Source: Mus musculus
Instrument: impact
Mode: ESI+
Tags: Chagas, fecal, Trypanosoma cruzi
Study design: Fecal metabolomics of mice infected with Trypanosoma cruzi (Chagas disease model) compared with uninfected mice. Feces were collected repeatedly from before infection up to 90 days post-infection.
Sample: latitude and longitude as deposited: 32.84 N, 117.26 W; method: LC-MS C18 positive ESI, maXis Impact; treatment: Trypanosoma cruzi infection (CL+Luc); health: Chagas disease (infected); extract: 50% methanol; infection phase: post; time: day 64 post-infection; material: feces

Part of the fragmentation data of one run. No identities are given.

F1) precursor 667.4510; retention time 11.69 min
m/z             Intensität (%)
117.0984        7.3
226.9567        6.2
380.2490        5.4
409.2676        5.0
431.2788        3.9
438.2913        6.6
446.2853        4.0
447.2927        4.2
453.3010        3.9
460.3030        3.7
467.3108        6.0
489.8254        4.0
496.3304        6.7
505.3309        4.3
525.3510        5.2
554.3755        3.9
583.3932        3.6
667.4493        100.0

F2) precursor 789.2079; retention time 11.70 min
m/z             Intensität (%)
99.0868         3.6
117.0980        4.4
389.2529        3.2
417.2650        3.1
438.2904        3.2
446.2880        3.7
447.2985        3.3
467.3101        3.5
475.3104        4.1
496.3326        3.4
504.3282        3.4
505.3362        3.1
533.3513        4.0
562.3708        3.2
737.5010        3.3
740.1754        3.1
740.5110        5.3
789.2088        100.0

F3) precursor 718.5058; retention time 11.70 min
m/z             Intensität (%)
117.0982        64.1
175.1388        52.5
186.1299        38.9
233.1798        38.8
380.2498        54.7
389.2537        61.8
409.2705        75.8
438.2925        85.6
447.2953        100.0
467.3130        87.5
496.3333        77.8
505.3375        74.6
525.3527        56.8
554.3738        50.6
563.3771        65.4
621.4199        69.7
679.4619        72.4
714.9794        37.4

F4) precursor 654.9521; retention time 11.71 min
m/z             Intensität (%)
117.0975        55.5
380.2502        56.2
438.2939        69.7
460.3043        55.9
467.3122        86.9
482.3186        100.0
496.3314        75.4
496.8366        50.0
511.3392        49.1
518.3481        51.3
518.8463        49.6
525.3546        68.1
540.3542        59.0
541.3510        50.5
554.3707        69.2
563.3719        55.0
652.4404        49.1
652.6854        76.8

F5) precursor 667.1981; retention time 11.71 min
m/z             Intensität (%)
117.0969        3.4
175.1374        4.1
226.9546        5.3
380.2486        3.9
409.2694        5.8
438.2908        5.3
447.2940        5.0
460.3077        3.6
467.3096        5.4
467.8202        3.7
496.3339        7.7
525.3522        6.8
527.3369        3.7
554.3767        3.8
563.3787        5.3
583.3904        3.6
621.4182        4.8
667.1988        100.0

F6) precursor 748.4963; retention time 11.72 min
m/z             Intensität (%)
725.5001        89.5
725.8341        100.0
726.1683        64.0
726.5037        38.5
726.8364        12.9
727.1743        4.6
744.8401        6.5
745.1762        7.8
745.5085        5.5

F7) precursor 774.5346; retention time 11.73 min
m/z             Intensität (%)
117.0985        4.4
380.2508        3.7
395.2561        3.6
409.2707        3.4
438.2920        4.2
447.2993        3.5
453.2969        4.0
467.3117        3.9
482.3159        4.3
511.3394        3.9
540.3597        3.4
679.4608        3.5
725.5009        10.3
725.8373        14.1
726.1732        9.0
726.5048        4.1
737.5040        3.9
774.5342        100.0

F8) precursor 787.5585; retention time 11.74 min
m/z             Intensität (%)
117.0977        100.0
175.1389        71.7
389.2554        48.9
409.2675        52.6
438.2924        48.5
447.2942        73.6
467.3108        90.2
475.3073        60.6
496.3337        67.5
504.3293        81.4
525.3532        49.9
533.3539        53.7
591.3910        50.9
679.4644        62.3
737.5035        66.7
740.1827        54.4
740.5159        62.7
753.4958        49.8

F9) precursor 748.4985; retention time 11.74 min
m/z             Intensität (%)
725.5010        88.5
725.8352        100.0
726.1703        69.3
726.5052        36.0
726.8381        15.4
727.1779        5.6
744.8416        8.9
745.1785        14.1
745.5170        9.4
745.8489        5.3

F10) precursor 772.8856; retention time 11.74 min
m/z             Intensität (%)
117.0974        34.2
175.1392        30.8
409.2696        30.8
419.2638        26.4
424.2762        26.9
438.2916        26.8
447.2952        26.5
453.2961        27.4
482.3168        28.2
511.3418        25.0
540.3606        27.1
725.5003        73.4
725.8361        100.0
726.1689        53.0
726.5020        26.4
769.5226        28.7
769.8638        34.1
770.1902        23.8

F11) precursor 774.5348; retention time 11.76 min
m/z             Intensität (%)
117.0982        3.2
424.2754        4.0
438.2904        3.4
447.2961        3.9
453.2963        5.2
467.3135        3.7
482.3175        3.9
496.3338        3.8
505.3383        3.1
511.3390        4.1
540.3591        3.8
725.5041        8.5
725.8374        10.8
726.1715        6.0
726.5054        3.4
737.5028        3.6
767.5156        2.9
774.5347        100.0

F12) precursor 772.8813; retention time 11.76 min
m/z             Intensität (%)
117.0974        46.4
175.1388        34.0
424.2778        38.8
438.2920        32.7
453.2989        38.1
467.3118        29.7
482.3164        39.4
511.3368        37.2
525.3538        26.6
540.3616        30.3
679.4613        26.4
725.5032        86.5
725.8334        100.0
726.1693        61.5
726.5084        32.1
767.5093        26.5
769.5228        34.5
769.8632        28.1

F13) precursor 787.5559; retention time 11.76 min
m/z             Intensität (%)
117.0978        90.6
175.1384        100.0
233.1792        52.4
388.2494        66.7
409.2751        54.3
438.2921        64.6
446.2905        59.5
447.2988        68.6
467.3130        66.1
475.3124        63.9
504.3316        94.3
505.3399        64.5
533.3517        57.3
562.3751        54.2
563.3778        56.2
725.8345        50.6
740.5101        53.5
753.5002        50.9

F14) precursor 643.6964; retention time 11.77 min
m/z             Intensität (%)
117.0990        30.3
409.2739        29.4
431.2858        32.9
438.2943        48.8
460.3020        30.0
467.3176        38.4
475.3031        29.4
489.3231        39.9
496.3344        33.0
512.3306        29.4
525.3505        45.3
541.3570        35.4
554.3774        34.3
640.4149        100.0
640.9171        86.7
641.4229        63.6
641.6878        33.3
641.9236        42.5

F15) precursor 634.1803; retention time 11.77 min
m/z             Intensität (%)
117.0984        3.8
158.9699        12.8
226.9578        21.6
388.2561        2.7
395.2565        3.9
438.2818        2.7
475.3091        3.9
490.3182        3.2
496.3269        3.7
540.3576        3.3
548.3685        3.0
554.3785        3.4
563.3900        3.3
630.6781        7.2
630.9320        4.8
631.4013        13.6
632.4092        6.4
634.1812        100.0

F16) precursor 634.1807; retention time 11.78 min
m/z             Intensität (%)
158.9714        8.9
226.9560        17.7
424.2817        4.0
438.2900        3.1
447.2989        4.8
482.3136        5.6
496.3299        3.0
505.3308        3.6
518.3528        3.1
519.3291        3.4
525.3494        3.7
548.3630        4.7
630.6656        3.5
630.9217        4.4
631.1721        3.7
631.4051        10.9
632.4062        3.1
634.1802        100.0

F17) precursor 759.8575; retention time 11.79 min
m/z             Intensität (%)
117.0983        5.5
409.2716        4.8
431.2836        5.6
433.2843        4.1
438.2906        4.6
447.2975        4.7
460.3057        4.6
467.3123        5.5
518.3476        5.4
547.3718        4.6
679.4663        4.7
737.5070        4.3
740.1779        19.0
740.5106        18.1
740.8416        10.5
741.1843        5.4
756.1917        3.7
759.8589        100.0

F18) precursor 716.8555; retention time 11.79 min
m/z             Intensität (%)
117.0980        36.6
175.1387        31.9
380.2506        42.1
389.2545        42.3
409.2723        57.1
438.2931        50.0
447.2973        56.0
467.3126        50.4
496.3329        45.9
505.3377        43.4
525.3542        31.5
563.3803        37.2
621.4210        32.2
679.4630        32.5
714.4768        63.2
714.7302        100.0
714.9803        98.1
715.2314        57.0

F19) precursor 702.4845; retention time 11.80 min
m/z             Intensität (%)
117.0988        78.4
133.0926        38.9
226.9565        100.0
389.2534        39.6
409.2719        46.2
438.2890        52.7
496.3323        46.9
504.3291        47.6
554.3804        53.8
679.4619        42.2
681.9644        42.7
698.9644        76.3
699.4678        51.7
699.9652        90.4
700.2136        66.2
700.4680        63.3
700.7180        39.6
702.4840        71.2

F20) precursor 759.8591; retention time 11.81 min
m/z             Intensität (%)
117.0982        3.5
175.1384        3.6
402.2637        4.0
431.2798        4.2
438.2910        3.8
447.2961        4.5
460.3046        5.6
467.3148        4.7
467.8127        3.2
489.3247        3.9
496.3351        3.8
518.3488        4.1
554.3738        3.6
737.5047        4.3
740.1730        7.2
740.5091        9.6
740.8450        4.2
759.8590        100.0

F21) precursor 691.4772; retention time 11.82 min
m/z             Intensität (%)
117.0985        22.4
409.2715        26.2
410.2656        17.7
417.2657        22.8
438.2910        18.8
439.2829        18.3
449.2751        17.3
461.2989        18.1
496.3385        18.1
525.3524        25.4
526.3473        22.1
548.3555        19.6
688.4650        18.1
688.9628        51.1
689.2121        65.3
689.4586        100.0
689.7145        35.8
691.4702        46.4

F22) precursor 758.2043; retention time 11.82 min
m/z             Intensität (%)
117.0977        60.9
175.1392        40.0
389.2537        40.7
409.2736        41.0
431.2833        40.5
438.2922        48.1
447.2994        40.6
467.3135        58.0
489.3240        43.6
496.3318        49.1
505.3374        36.7
621.4198        39.4
737.5012        43.3
740.1765        56.2
740.5076        53.5
754.8553        77.3
755.1852        100.0
755.5238        82.0

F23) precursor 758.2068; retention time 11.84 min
m/z             Intensität (%)
117.0971        97.9
175.1394        73.7
389.2549        63.4
409.2702        74.0
431.2845        80.9
438.2923        71.3
460.3048        63.0
467.3100        71.5
489.3245        69.8
496.3362        77.2
505.3379        65.2
518.3468        70.3
621.4196        64.7
679.4599        69.3
737.5070        67.4
754.8513        95.2
755.1881        100.0
755.5231        98.7

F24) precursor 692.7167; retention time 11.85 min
m/z             Intensität (%)
117.0985        4.5
133.0924        4.8
175.1400        5.6
409.2707        3.8
446.2856        4.0
467.3123        6.4
496.3378        4.7
511.3354        3.7
525.8606        3.7
533.3555        4.1
562.3706        3.9
563.3679        4.1
621.4092        5.1
671.4551        3.7
679.4500        3.8
689.2112        5.4
689.4583        9.0
692.7170        100.0

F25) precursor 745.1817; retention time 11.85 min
m/z             Intensität (%)
380.2511        6.2
409.2710        7.3
438.2926        9.1
447.2973        6.9
467.3123        9.3
467.8138        6.6
496.3347        9.2
505.3373        6.2
525.3561        5.6
621.4232        5.1
679.4626        5.6
725.5017        50.6
725.8359        50.0
726.1701        31.7
726.5032        13.3
726.8375        5.4
737.5046        6.9
745.1830        100.0

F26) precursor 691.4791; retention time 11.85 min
m/z             Intensität (%)
117.0977        70.9
133.0926        36.8
410.2650        36.2
438.2902        44.5
439.2809        35.0
446.2910        38.0
447.2903        36.2
496.3283        49.6
505.3267        43.0
525.3561        47.4
533.3449        35.2
554.3800        36.9
621.4064        39.0
628.4160        35.3
670.9472        46.7
688.9614        68.0
689.2066        89.4
689.4606        100.0

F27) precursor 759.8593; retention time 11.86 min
m/z             Intensität (%)
117.0978        3.8
175.1390        3.0
380.2524        3.1
402.2632        3.3
409.2695        4.1
431.2839        4.6
433.2810        3.7
438.2922        4.6
447.2979        3.3
460.3050        4.7
467.3138        4.0
489.3248        4.0
496.3337        3.8
518.3470        3.8
547.3705        3.5
679.4611        3.2
723.4905        3.1
759.8593        100.0

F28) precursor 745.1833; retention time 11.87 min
m/z             Intensität (%)
380.2502        6.1
409.2722        8.0
438.2928        8.7
447.2968        6.2
467.3142        8.6
467.8162        5.0
496.3341        6.8
505.3377        5.5
525.3558        6.9
563.3803        5.4
621.4190        4.7
679.4630        6.0
725.5020        25.1
725.8369        31.8
726.1713        16.7
726.5071        8.3
737.5092        6.9
745.1832        100.0

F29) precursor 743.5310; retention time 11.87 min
m/z             Intensität (%)
117.0978        11.8
409.2715        12.9
438.2929        16.4
447.2974        14.2
467.3142        16.9
496.3338        15.0
525.3558        13.8
563.3778        11.6
679.4630        12.7
725.5012        40.0
725.8370        44.6
726.1704        23.2
737.5084        12.9
740.1791        67.7
740.5109        100.0
740.8467        60.8
741.1807        31.1
741.5159        14.1

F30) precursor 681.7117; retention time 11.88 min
m/z             Intensität (%)
99.0875         5.3
117.0975        5.2
157.1291        3.7
417.2627        4.5
424.2736        4.7
447.2865        3.9
490.3151        4.4
504.3223        4.0
525.3561        4.5
533.3503        3.8
584.8908        3.6
667.2001        3.7
667.4393        5.3
678.2076        10.0
678.4146        4.5
678.4598        9.3
678.7116        5.2
681.7104        100.0
